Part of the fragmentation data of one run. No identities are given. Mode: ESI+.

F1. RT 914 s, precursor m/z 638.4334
Peak m/z   Rel. Int.
582.246    1.000
526.185    0.289
581.242    0.138
393.087    0.109
394.090    0.088
525.182    0.087
337.025    0.061
470.331    0.051

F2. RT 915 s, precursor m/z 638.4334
Peak m/z   Rel. Int.
582.219    1.000
581.294    0.189
629.684    0.069
553.179    0.053
620.435    0.046
580.337    0.038
526.256    0.038
578.270    0.036
554.028    0.033
621.467    0.031

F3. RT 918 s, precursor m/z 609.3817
Peak m/z   Rel. Int.
591.500    1.000
592.537    0.778
523.852    0.714
551.358    0.640
524.870    0.603
549.258    0.554
590.811    0.408
550.116    0.407
355.145    0.383
548.611    0.377
470.335    0.364
574.459    0.343
475.265    0.329
409.278    0.324
563.488    0.306
527.164    0.277
565.217    0.256
541.246    0.221
573.448    0.217
469.304    0.217
552.263    0.201
283.216    0.199
419.233    0.190
566.216    0.175
553.319    0.173
567.259    0.151
339.198    0.138
478.487    0.115

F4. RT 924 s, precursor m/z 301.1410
Peak m/z   Rel. Int.
240.256    1.000
283.268    0.186
244.989    0.137
255.285    0.081
284.235    0.075
265.131    0.064
231.103    0.055
213.042    0.049

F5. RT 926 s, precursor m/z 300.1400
Peak m/z   Rel. Int.
283.274    1.000
282.186    0.451
242.288    0.243
241.098    0.231
243.055    0.199
227.170    0.187
258.003    0.178
240.035    0.177
229.225    0.173
168.185    0.170
244.971    0.154
199.891    0.108
239.183    0.102
253.301    0.099
228.272    0.081
171.203    0.077
223.265    0.069
265.189    0.067
188.110    0.060
214.961    0.058
129.151    0.054
274.958    0.042
172.108    0.042
225.116    0.041
108.030    0.039
247.291    0.032

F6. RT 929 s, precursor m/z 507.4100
Peak m/z   Rel. Int.
447.177    1.000
489.308    0.723
448.302    0.600
448.981    0.590
395.142    0.348
224.995    0.326
471.284    0.296
499.479    0.295
421.937    0.283
422.931    0.244
450.068    0.235
464.512    0.229
253.172    0.213
472.298    0.199
391.175    0.194
477.346    0.181
490.302    0.179
387.201    0.170
438.533    0.165
371.205    0.158
377.200    0.158
282.972    0.154
465.891    0.138
463.559    0.134
433.191    0.131
432.293    0.128
271.085    0.127
363.148    0.121

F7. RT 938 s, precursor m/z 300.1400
Peak m/z   Rel. Int.
283.242    1.000
282.261    0.647
241.081    0.463
214.982    0.181
228.283    0.092
253.252    0.091
164.137    0.091
255.138    0.089
97.131     0.085
225.267    0.083
239.265    0.080
266.192    0.078
258.314    0.077
259.152    0.067
254.176    0.064
245.160    0.052
224.022    0.044
195.223    0.038
81.107     0.030

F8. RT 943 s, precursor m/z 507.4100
Peak m/z   Rel. Int.
489.289    1.000
447.097    0.795
448.306    0.753
498.753    0.489
395.095    0.422
464.192    0.416
422.817    0.412
477.230    0.374
449.110    0.360
225.041    0.330
471.292    0.309
490.254    0.279
424.894    0.279
462.374    0.244
450.081    0.196
421.949    0.191
492.867    0.154
461.299    0.148
253.105    0.138
391.178    0.132
387.047    0.124
472.208    0.118
243.086    0.116
465.098    0.114
371.127    0.110
322.050    0.104
433.126    0.097
365.271    0.096

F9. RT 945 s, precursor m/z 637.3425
Peak m/z   Rel. Int.
637.344    1.000
431.176    0.343
367.205    0.138
311.142    0.083
375.113    0.053
337.194    0.049
581.241    0.046
281.131    0.039
385.215    0.035
255.079    0.018
525.179    0.016
353.188    0.014
297.126    0.011
243.019    0.011
417.160    0.011

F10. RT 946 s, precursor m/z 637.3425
Peak m/z   Rel. Int.
431.123    1.000
375.041    0.406
581.180    0.204
367.186    0.120
353.126    0.068
311.098    0.046
417.102    0.043
385.155    0.042
337.149    0.039
297.091    0.032
281.071    0.031

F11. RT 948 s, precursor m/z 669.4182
Peak m/z   Rel. Int.
611.293    1.000
613.361    0.155
584.066    0.142
609.197    0.101
606.275    0.091
548.642    0.084
557.046    0.078
625.286    0.070
651.740    0.066
650.939    0.058
611.933    0.056
401.289    0.055
587.253    0.048
553.167    0.047
610.044    0.037
563.303    0.037
565.735    0.036
470.484    0.036
565.062    0.035
660.554    0.032
522.522    0.031
614.125    0.030
454.286    0.030
293.184    0.030

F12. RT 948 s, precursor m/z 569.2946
Peak m/z   Rel. Int.
457.171    1.000
401.108    0.194
513.233    0.153

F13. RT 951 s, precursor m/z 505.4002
Peak m/z   Rel. Int.
497.061    1.000
487.318    0.899
488.301    0.348
420.921    0.263
445.188    0.260
447.531    0.239
497.858    0.176
405.298    0.151
446.114    0.129
442.289    0.116
471.111    0.100
403.264    0.098
371.106    0.095
479.025    0.094
220.090    0.090
429.196    0.085
417.100    0.083
394.258    0.080
463.994    0.076
345.678    0.075
252.976    0.067
384.990    0.065
438.110    0.063
318.974    0.061
402.109    0.060
281.146    0.047
363.208    0.045
460.966    0.045

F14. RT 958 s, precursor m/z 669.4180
Peak m/z   Rel. Int.
669.425    1.000
611.380    0.167
584.158    0.134
651.288    0.130
613.257    0.115
606.359    0.084
652.299    0.048
610.117    0.043
469.332    0.030
609.040    0.029
584.832    0.028
311.225    0.026
612.236    0.025
633.758    0.024
359.225    0.023
625.421    0.022
222.837    0.022
587.118    0.021
571.166    0.019
421.297    0.019
477.463    0.018
631.881    0.018
582.733    0.016
588.524    0.016
627.300    0.016
343.264    0.015
603.384    0.015
629.971    0.014

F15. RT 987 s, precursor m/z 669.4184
Peak m/z   Rel. Int.
611.309    1.000
651.190    0.048
584.653    0.038
612.241    0.035
583.624    0.034
606.338    0.034

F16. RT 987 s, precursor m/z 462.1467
Peak m/z   Rel. Int.
342.019    1.000
360.030    0.438
341.018    0.337
430.090    0.246
149.045    0.169
359.028    0.132
147.066    0.094
226.047    0.043
422.048    0.038
149.021    0.038
130.993    0.037
236.250    0.035
191.219    0.032

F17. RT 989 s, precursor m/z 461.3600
Peak m/z   Rel. Int.
289.113    1.000
303.123    0.870
141.125    0.757
155.135    0.662
99.116     0.459
85.120     0.387
307.179    0.374
321.178    0.270
148.990    0.114
288.085    0.091
301.844    0.049

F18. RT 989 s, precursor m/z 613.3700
Peak m/z   Rel. Int.
501.247    1.000
500.244    0.474
557.310    0.230
445.185    0.119
444.181    0.092
499.240    0.054
556.307    0.047

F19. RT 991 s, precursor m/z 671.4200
Peak m/z   Rel. Int.
612.444    1.000
613.279    0.295
611.282    0.153
653.073    0.148
586.317    0.076
654.589    0.060
559.344    0.044
614.033    0.034
653.686    0.031
553.166    0.030

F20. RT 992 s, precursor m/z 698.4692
Peak m/z   Rel. Int.
611.323    1.000
681.561    0.077
612.469    0.054
613.487    0.046
638.526    0.038

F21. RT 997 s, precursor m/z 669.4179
Peak m/z   Rel. Int.
611.420    1.000
609.157    0.118
583.860    0.102
613.422    0.083
612.453    0.062
603.501    0.056
430.784    0.046
510.718    0.044
609.978    0.043
623.325    0.042
627.318    0.039
356.907    0.036
596.642    0.031

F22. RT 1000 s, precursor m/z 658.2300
Peak m/z   Rel. Int.
237.080    1.000
239.077    0.437
238.080    0.305
163.061    0.071
311.099    0.053
313.096    0.046

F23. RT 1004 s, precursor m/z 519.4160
Peak m/z   Rel. Int.
501.347    1.000
459.062    0.696
435.022    0.498
461.190    0.403
414.963    0.237
433.868    0.223
475.493    0.209
401.113    0.188
459.965    0.183
416.114    0.180
476.364    0.159
437.171    0.155
482.935    0.149
370.777    0.148
502.169    0.145
511.123    0.141
489.240    0.137
481.246    0.133
377.128    0.121
487.570    0.117
407.255    0.116
387.085    0.114
445.290    0.112
477.132    0.109
473.795    0.108
417.229    0.104
179.020    0.103
485.376    0.102

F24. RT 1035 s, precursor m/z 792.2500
Peak m/z   Rel. Int.
743.053    1.000
505.151    0.318
757.239    0.290
504.138    0.203
760.648    0.143
503.121    0.139
447.112    0.139
431.124    0.112
184.028    0.105
521.174    0.088
430.041    0.086
445.139    0.072
741.358    0.071
371.129    0.070
429.067    0.060
281.118    0.059
445.951    0.055
372.152    0.054
355.117    0.050
727.160    0.050
612.620    0.045
357.103    0.037
373.146    0.037
767.898    0.036
282.117    0.035
707.812    0.035
283.112    0.035
707.147    0.034

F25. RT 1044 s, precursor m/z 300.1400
Peak m/z   Rel. Int.
283.271    1.000
282.232    0.387
240.125    0.272
258.320    0.167
281.284    0.135
256.079    0.089
172.004    0.086
241.232    0.076
106.119    0.072
253.779    0.069
242.775    0.052
187.129    0.044
151.113    0.042
232.111    0.040
81.054     0.038
268.711    0.038
115.093    0.037
237.281    0.036

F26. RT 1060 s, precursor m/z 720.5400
Peak m/z   Rel. Int.
184.063    1.000
185.028    0.257
185.998    0.099

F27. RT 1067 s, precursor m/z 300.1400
Peak m/z   Rel. Int.
283.254    1.000
214.954    0.221
240.229    0.184
242.084    0.149
168.027    0.139
264.161    0.129
241.042    0.101
231.245    0.094
244.277    0.091
237.248    0.084
81.059     0.069
245.119    0.058
272.192    0.056
194.020    0.053
208.205    0.052
187.057    0.039
258.246    0.038
237.914    0.032
93.108     0.030

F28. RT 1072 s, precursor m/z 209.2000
Peak m/z   Rel. Int.
191.021    1.000
148.976    0.863
166.927    0.404
182.140    0.297
153.143    0.065

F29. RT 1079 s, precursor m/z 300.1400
Peak m/z   Rel. Int.
283.170    1.000
241.001    0.693
282.170    0.472
168.125    0.243
242.027    0.212
240.102    0.187
214.888    0.186
258.207    0.178
185.869    0.171
265.263    0.162
243.063    0.132
245.025    0.120
153.179    0.109
281.113    0.096
270.283    0.094
259.023    0.078
212.189    0.072
148.854    0.065
178.011    0.048
218.837    0.043
100.115    0.040

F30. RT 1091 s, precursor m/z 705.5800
Peak m/z   Rel. Int.
184.074    1.000
185.077    0.265
186.078    0.106

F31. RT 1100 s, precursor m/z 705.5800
Peak m/z   Rel. Int.
184.074    1.000
185.077    0.252
186.078    0.117

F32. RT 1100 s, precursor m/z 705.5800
Peak m/z   Rel. Int.
184.048    1.000
185.016    0.287
687.540    0.134
186.031    0.119

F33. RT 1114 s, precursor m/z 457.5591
Peak m/z   Rel. Int.
120.992    1.000
301.763    0.030

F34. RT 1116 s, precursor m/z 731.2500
Peak m/z   Rel. Int.
682.172    1.000
184.058    0.756
185.032    0.138
681.282    0.114
237.062    0.095
712.547    0.085
238.048    0.049

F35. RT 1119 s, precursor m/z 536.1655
Peak m/z   Rel. Int.
281.052    1.000
299.062    0.458
415.038    0.386
149.045    0.381
147.066    0.200
341.019    0.158
326.967    0.153
344.977    0.136
221.085    0.131
223.064    0.087
359.029    0.076
167.056    0.032
225.043    0.031

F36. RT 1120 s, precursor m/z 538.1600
Peak m/z   Rel. Int.
283.049    1.000
281.052    0.908
417.036    0.787
149.045    0.605
301.059    0.488
282.052    0.390
299.062    0.378
147.066    0.335
343.016    0.208
300.063    0.197
328.964    0.188
221.085    0.164
151.042    0.164
346.974    0.142
416.037    0.131
415.037    0.127
223.066    0.108
149.063    0.095
361.027    0.087
341.018    0.086
150.044    0.084
326.966    0.068
225.060    0.066
505.107    0.065
344.976    0.062
342.019    0.056
327.967    0.055
167.056    0.048

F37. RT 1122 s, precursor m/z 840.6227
Peak m/z   Rel. Int.
655.624    1.000
755.536    0.944
782.573    0.616
526.362    0.391
780.647    0.255
781.519    0.167
804.567    0.150
478.281    0.133
805.580    0.106
822.644    0.069
584.305    0.048
793.584    0.044
823.677    0.038
657.603    0.034
756.339    0.034
783.474    0.030

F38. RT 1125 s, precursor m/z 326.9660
Peak m/z   Rel. Int.
133.098    1.000
250.982    0.669
309.262    0.564
221.237    0.460
269.157    0.271
177.087    0.243
283.229    0.239
239.232    0.228
227.184    0.198
268.001    0.196
267.233    0.176
215.073    0.159
253.297    0.135
194.010    0.133
284.226    0.122
285.182    0.113
291.227    0.113
295.252    0.111
242.152    0.101
318.841    0.095
183.102    0.094
308.053    0.094
271.325    0.087
197.044    0.078
155.184    0.073
299.143    0.073
213.146    0.070
216.179    0.069

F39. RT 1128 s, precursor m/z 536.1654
Peak m/z   Rel. Int.
281.052    1.000
299.062    0.474
415.038    0.438
149.045    0.357
147.066    0.190
341.019    0.155
326.967    0.133
221.085    0.131
344.977    0.110
223.064    0.089
359.029    0.072

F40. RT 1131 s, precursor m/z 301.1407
Peak m/z   Rel. Int.
240.282    1.000
241.101    0.117
171.036    0.070
259.138    0.062
255.266    0.057
231.060    0.053
189.091    0.052
190.996    0.047

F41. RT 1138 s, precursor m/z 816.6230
Peak m/z   Rel. Int.
758.551    1.000
502.401    0.758
780.664    0.389
631.605    0.277
799.499    0.275
478.281    0.256
757.520    0.204
675.554    0.193
781.648    0.165
798.305    0.150
674.833    0.114
756.582    0.095
504.235    0.076
633.552    0.070
759.268    0.070
560.224    0.062
801.409    0.038
697.750    0.033
476.730    0.032
736.971    0.032
522.726    0.032
755.548    0.032
786.944    0.031
493.272    0.031

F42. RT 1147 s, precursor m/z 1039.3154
Peak m/z   Rel. Int.
980.516    1.000
1022.703   0.970
954.501    0.938
982.548    0.884
955.443    0.875
806.621    0.798
945.145    0.796
981.507    0.764
924.574    0.723
979.621    0.546
807.590    0.411
921.599    0.402
918.352    0.389
727.753    0.381
968.005    0.352
742.598    0.334
1009.731   0.333
780.635    0.324
1003.181   0.317
996.761    0.298
1023.735   0.297
975.056    0.251
957.596    0.242
781.554    0.241
1004.855   0.233
830.808    0.233
988.197    0.228
1004.026   0.228

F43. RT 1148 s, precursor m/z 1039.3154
Peak m/z   Rel. Int.
954.671    1.000
953.897    0.765
979.658    0.566
978.680    0.543
806.721    0.411
980.511    0.369
1007.327   0.333
780.700    0.306
981.448    0.270
923.711    0.253
807.703    0.245
1013.079   0.244
996.352    0.214
997.353    0.210
1022.457   0.196
1003.077   0.194
943.701    0.180
922.735    0.172
831.651    0.171
987.133    0.152
921.659    0.152
1009.557   0.150
988.067    0.148
1003.703   0.146
920.561    0.143
756.294    0.142
808.818    0.138
827.417    0.136

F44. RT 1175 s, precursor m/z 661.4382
Peak m/z   Rel. Int.
605.377    1.000
549.314    0.828
661.440    0.488
493.251    0.241

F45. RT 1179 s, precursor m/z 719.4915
Peak m/z   Rel. Int.
184.058    1.000
185.027    0.099
701.414    0.037

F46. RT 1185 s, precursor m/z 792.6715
Peak m/z   Rel. Int.
264.269    1.000
184.074    0.700
252.270    0.111
282.280    0.110
614.625    0.041

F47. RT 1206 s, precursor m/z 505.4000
Peak m/z   Rel. Int.
496.998    1.000
487.537    0.488
488.330    0.357
447.223    0.218
486.846    0.136
445.393    0.135
407.368    0.132
151.108    0.091
283.224    0.082
475.053    0.079
318.308    0.069
408.345    0.067
329.369    0.067
281.231    0.065
379.152    0.059
451.306    0.057
335.698    0.055
463.462    0.053
464.162    0.053
494.429    0.049
411.237    0.043
383.382    0.038
466.279    0.038
361.124    0.037
431.428    0.036
458.833    0.034
270.107    0.033
444.306    0.032

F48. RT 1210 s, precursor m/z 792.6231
Peak m/z   Rel. Int.
262.253    1.000
184.074    0.766
104.107    0.166
478.330    0.161
250.253    0.096
280.265    0.075
614.623    0.030

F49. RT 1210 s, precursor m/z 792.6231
Peak m/z   Rel. Int.
612.622    1.000
262.224    0.465
774.619    0.448
630.710    0.440
734.589    0.313
478.343    0.252
651.547    0.206
614.633    0.129
184.034    0.127
664.135    0.087
756.711    0.074
757.697    0.052
600.714    0.033
733.653    0.033
368.455    0.030

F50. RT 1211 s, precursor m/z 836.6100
Peak m/z   Rel. Int.
184.046    1.000
185.006    0.198
580.267    0.061
478.323    0.056
186.019    0.049
479.325    0.047
579.274    0.039

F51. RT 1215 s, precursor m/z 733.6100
Peak m/z   Rel. Int.
184.074    1.000
185.077    0.263
186.078    0.105

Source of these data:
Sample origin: Homo sapiens
Acquired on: LTQ Velos ETD
This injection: method: LC-MS/MS lipidomics, positive mode; material: cerebrospinal fluid; clinical group: reference population, no known metabolic disease
Project: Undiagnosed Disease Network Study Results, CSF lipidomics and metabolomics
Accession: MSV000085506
